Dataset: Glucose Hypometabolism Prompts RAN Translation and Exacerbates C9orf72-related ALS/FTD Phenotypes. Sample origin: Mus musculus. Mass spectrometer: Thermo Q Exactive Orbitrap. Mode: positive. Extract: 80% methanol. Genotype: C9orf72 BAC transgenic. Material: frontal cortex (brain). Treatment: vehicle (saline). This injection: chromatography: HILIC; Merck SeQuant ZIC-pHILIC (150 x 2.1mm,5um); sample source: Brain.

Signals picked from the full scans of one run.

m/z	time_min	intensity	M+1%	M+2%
444.030	14.49	6.6e5	11	3
114.091	14.51	1.3e6	-	-
147.076	14.55	1.4e6	-	-
123.055	14.57	1.5e6	-	-
338.029	14.57	4.1e5	7	-
171.148	14.64	7.5e5	-	-
130.086	14.89	1.4e6	-	-
136.061	14.95	5.7e5	-	-
148.116	15.00	7.6e5	7	-
156.076	15.00	6.3e5	7	-
147.112	15.02	1.1e7	0	1
130.086	15.02	2.0e6	6	-
83.060	15.06	1.4e6	-	-
147.076	15.06	9.5e5	-	-
424.100	15.34	3.8e5	18	4
171.149	15.37	7.4e5	-	-
464.080	15.45	6.7e5	15	4
83.060	15.51	1.7e6	-	-
175.118	15.54	4.2e7	7	-
176.116	15.54	6.2e5	6	2
136.061	16.02	5.0e5	-	-
171.149	16.06	7.0e5	-	-
171.149	16.29	7.0e5	-	-
136.061	16.29	4.9e5	-	-
105.042	16.38	6.8e5	-	-
114.091	16.74	1.4e6	-	-
112.087	16.83	7.1e5	-	-
136.061	17.19	4.5e5	-	-
114.066	17.35	1.2e6	-	-
104.070	17.35	8.8e5	-	-
186.034	17.44	3.2e5	-	-
114.091	17.47	1.3e6	-	-
171.149	17.49	7.0e5	-	-
234.076	17.49	4.3e5	-	-
163.132	20.15	3.7e5	8	-
163.132	26.57	6.4e5	-	-
163.132	27.58	3.4e5	8	-
163.132	27.83	4.1e5	-	-
123.079	29.53	8.9e6	-	-
154.158	29.53	2.7e6	-	-
163.132	29.53	2.0e6	8	-
129.127	29.53	1.8e6	-	-
127.111	29.53	1.5e6	-	-
125.090	29.53	8.6e5	-	-
143.106	29.53	5.5e5	-	-
172.169	29.53	4.3e5	-	-
180.159	29.53	3.2e5	-	-
145.122	29.53	3.1e5	-	-
124.086	29.67	1.2e7	-	-
123.079	29.67	4.1e6	-	-
190.062	29.67	4.3e5	10	32
158.153	29.67	3.5e5	8	-
